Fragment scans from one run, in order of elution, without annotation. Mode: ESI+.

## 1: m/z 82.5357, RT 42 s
m/z  norm. int.
81.0331  28
80.9487  5
80.0343  100
72.0277  9
71.0290  46
69.0258  3
66.0336  4
62.0234  6
60.0446  4
58.9968  5
57.0682  5
53.0127  4

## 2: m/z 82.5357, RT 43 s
m/z  norm. int.
81.0330  13
80.0343  100
78.0350  6
77.0081  5
72.0283  6
71.0289  28
69.0266  5
58.9977  7

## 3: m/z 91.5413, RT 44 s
m/z  norm. int.
89.0403  7
83.0381  3
82.0139  9
81.0332  6
80.0344  100
77.0081  3
72.0278  3
71.0290  69
62.0236  5
58.9975  5

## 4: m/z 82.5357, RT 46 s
m/z  norm. int.
81.0333  21
80.0344  100
78.0326  5
77.0083  4
72.0280  4
71.0293  22
58.9977  10

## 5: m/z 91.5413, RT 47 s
m/z  norm. int.
89.0399  16
87.0412  3
83.0375  4
82.0132  3
81.0333  5
80.0344  100
72.0283  3
71.0287  30
58.9977  4

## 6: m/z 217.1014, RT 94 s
m/z  norm. int.
217.1042  100
195.9655  10
190.9869  7
177.9784  10
169.9776  11
159.9680  12
159.9447  9
154.9642  16
146.9616  30
136.9523  10
131.9733  14
131.9310  9
128.9496  15
118.9425  8
100.9330  11
97.9682  12
90.9034  9
55.9341  10

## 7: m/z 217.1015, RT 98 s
m/z  norm. int.
217.1043  100
200.0047  8
177.9783  12
174.9737  7
169.9508  13
167.9725  8
159.9685  18
154.9640  20
151.9358  7
146.9603  43
141.9578  9
136.9516  10
133.9278  15
131.9298  7
128.9503  27
128.9401  13
118.9416  10
117.9335  7

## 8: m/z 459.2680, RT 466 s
m/z  norm. int.
441.2621  5
315.1446  7
301.1465  7
300.1514  24
299.1487  100
297.1329  8
282.1392  6
281.1385  28
279.1233  11
263.1292  17
173.0109  6
172.0153  12
171.0134  62
155.0184  15
153.0031  20
137.0077  44
122.0126  5
121.0131  40

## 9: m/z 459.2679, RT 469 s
m/z  norm. int.
459.2740  18
315.1429  6
301.1497  8
300.1509  27
299.1493  100
297.1338  13
282.1404  8
281.1386  33
279.1224  11
263.1276  16
172.0145  9
171.0139  66
155.0183  12
153.0033  20
137.0083  40
122.0126  6
121.0135  42
91.0550  8

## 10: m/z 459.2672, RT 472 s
m/z  norm. int.
441.2612  6
315.1459  6
301.1454  7
300.1502  22
299.1486  100
297.1327  17
282.1404  6
281.1378  27
279.1229  9
263.1273  22
172.0137  9
171.0132  70
155.0185  18
153.0028  21
138.0081  8
137.0079  44
121.0132  42
91.0540  7

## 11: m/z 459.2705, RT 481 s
m/z  norm. int.
459.2736  23
315.1430  10
301.1489  6
300.1499  21
299.1489  100
298.1361  5
297.1326  14
282.1397  6
281.1385  25
279.1239  7
263.1280  23
172.0136  6
171.0136  60
155.0184  18
153.0029  24
137.0082  41
122.0134  6
121.0132  46

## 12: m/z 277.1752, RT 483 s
m/z  norm. int.
277.1792  25
236.1726  18
235.1693  100
219.1363  6
219.1202  4
219.0574  7
217.1577  4
203.1255  36
179.1070  19
162.1021  5
161.1334  4
161.0962  14
159.1157  3
157.0604  5
149.0233  9
117.0678  6
91.0548  4
57.0691  19

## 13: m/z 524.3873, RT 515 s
m/z  norm. int.
524.3946  100
522.7541  2
522.3771  43
521.3644  3
443.8543  2
419.3185  3
378.1335  2
365.2907  2
314.2838  2
257.9081  2
236.1508  7
229.1415  3
198.1872  2
187.9760  2
169.0179  2
158.9649  2
91.0551  2
89.0587  2

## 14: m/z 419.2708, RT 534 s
m/z  norm. int.
419.2752  14
417.2842  6
417.2634  11
401.2685  6
388.2508  8
387.2514  43
332.2327  7
320.1952  15
319.1875  100
250.1538  7
249.1455  39
214.0785  12
203.1774  7
199.0950  40
182.0925  8
113.0204  7
84.0176  16
83.0108  12

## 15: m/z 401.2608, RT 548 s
m/z  norm. int.
401.2661  100
312.2991  9
311.2943  67

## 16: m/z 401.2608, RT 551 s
m/z  norm. int.
401.2659  100
313.2989  2
312.2961  3
311.2941  54
69.0698  2

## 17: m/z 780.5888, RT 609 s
m/z  norm. int.
780.5989  100
778.5632  3
764.5974  4
763.5911  26
762.5879  54
388.2914  4
387.2852  11
285.2433  3
184.0728  7

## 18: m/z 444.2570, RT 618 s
m/z  norm. int.
385.2731  3
240.0955  4
239.0941  15
221.0849  5
207.0858  5
181.0698  4
147.1012  22
104.0785  5
103.0749  53
59.0486  100

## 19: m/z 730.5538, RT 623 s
m/z  norm. int.
730.5620  100
520.3626  1
502.3528  1
446.3473  1
428.3354  1
184.0732  1

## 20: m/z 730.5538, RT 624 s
m/z  norm. int.
730.5623  100
625.4806  1
502.3506  1
446.3485  1
428.3366  1
184.0736  1

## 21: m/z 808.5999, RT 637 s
m/z  norm. int.
808.6097  100
806.5946  19
583.4326  1
522.3781  2
505.3702  1
504.3683  2
429.2956  1
406.3284  1
285.2413  1
184.0730  2
144.1014  1

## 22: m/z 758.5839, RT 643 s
m/z  norm. int.
758.5939  100
756.5797  3
653.5122  1
502.3543  1
474.3786  1
456.3664  1
184.0726  1

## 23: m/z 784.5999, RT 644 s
m/z  norm. int.
784.6092  100
782.5941  12
561.4560  1
543.4405  1
522.3788  1
511.2559  1
504.3695  1
481.3703  1
480.3679  1
333.2426  2
286.2440  1
285.2414  3
259.2052  3
241.1940  1
211.2054  1
184.0732  1
175.1472  1
161.1319  1

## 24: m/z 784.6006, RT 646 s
m/z  norm. int.
784.6092  100
782.5936  12
561.4497  2
522.3771  1
511.2586  1
504.3680  1
480.3695  1
333.2414  2
313.2747  1
286.2464  1
285.2413  6
260.2080  1
259.2050  6
241.1947  2
211.2046  1
184.0725  1
175.1476  1
161.1314  1

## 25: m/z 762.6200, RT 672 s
m/z  norm. int.
762.6240  100
760.6072  36
759.5960  6
758.5935  2
589.5222  1
575.5022  1
506.3827  1
474.3780  2
426.3623  1
425.3598  5
393.2962  2
333.2429  5
309.2413  6
285.2428  1
241.1951  1
184.0736  2

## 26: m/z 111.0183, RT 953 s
m/z  norm. int.
108.9598  7
106.0144  6
105.0151  11
100.0111  7
99.0134  8
98.0129  6
97.0107  7
96.0096  100
95.0123  5
90.9478  7
88.0039  5
87.0039  76
84.0027  7
82.9967  5
81.9373  7
77.9987  25
72.9369  10
68.9927  9

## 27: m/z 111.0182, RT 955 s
m/z  norm. int.
111.0202  3
108.9580  7
106.0146  9
105.0139  16
99.9475  4
99.0126  5
98.0133  6
97.0102  6
96.0088  100
95.0115  4
94.0109  4
90.9462  4
88.0035  7
87.0037  72
84.0030  3
77.9980  20
72.9360  5
68.9926  4

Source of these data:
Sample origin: Taonia atomaria
Acquired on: LCMS q-Tof
Preparation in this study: Fronds dipped 5 s in methanol; UHPLC (Kinetex phenylhexyl) with Bruker QToF Impact II, positive ESI; XCMS processing.
Material: algal surface extract
Extract: methanol, 5 s dip
Data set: Taonia atomaria surface metabolome 2017 monitoring
Accession: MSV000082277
